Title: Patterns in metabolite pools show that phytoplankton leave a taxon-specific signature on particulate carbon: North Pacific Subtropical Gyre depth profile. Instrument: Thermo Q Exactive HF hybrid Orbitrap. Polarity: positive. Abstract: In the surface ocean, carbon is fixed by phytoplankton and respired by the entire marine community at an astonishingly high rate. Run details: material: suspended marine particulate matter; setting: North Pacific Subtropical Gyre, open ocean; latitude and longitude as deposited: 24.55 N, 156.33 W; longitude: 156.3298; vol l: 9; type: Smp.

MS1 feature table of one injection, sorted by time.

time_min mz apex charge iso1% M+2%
8.63 378.192 5.0e4 - - -
8.63 343.154 4.9e4 1 27 -
8.64 347.186 4.1e4 - - -
8.65 173.030 8.9e4 - - -
8.65 435.238 3.9e4 - - -
8.67 343.296 3.6e5 1 20 -
8.67 123.046 7.6e4 - - -
8.67 433.223 5.4e4 1 33 -
8.67 181.075 4.9e4 - - -
8.67 240.232 4.9e4 - - -
8.67 373.201 4.3e4 - - -
8.67 201.589 1.4e5 2 20 -
8.67 351.217 1.2e5 1 23 -
8.67 387.253 7.2e4 1 25 -
8.67 291.123 6.1e4 - - -
8.68 396.275 8.4e4 1 19 -
8.69 156.991 1.2e5 - - -
8.69 181.122 9.2e4 - - -
8.69 111.021 3.1e5 - - -
8.71 277.180 6.0e4 - - -
8.71 601.263 5.2e4 1 35 -
8.71 102.536 6.0e5 - - -
8.71 127.039 2.0e5 - - -
8.71 141.047 1.1e5 - - -
8.71 111.044 5.5e4 - - -
8.71 99.045 4.7e4 - - -
8.71 110.060 4.4e4 - - -
8.72 195.102 1.9e5 - - -
8.74 432.239 8.0e4 1 24 -
8.74 387.181 6.4e4 1 24 -
8.74 156.991 1.5e5 - - -
8.77 396.275 1.2e5 1 23 -
8.77 368.244 7.7e4 1 22 -
8.77 351.217 6.8e4 1 25 -
8.77 345.170 5.5e4 - - -
8.78 333.206 6.7e4 1 25 -
8.81 167.070 6.9e4 - - -
8.83 140.021 1.6e5 - - -
8.83 188.564 9.7e4 - - -
8.87 188.564 8.6e4 - - -
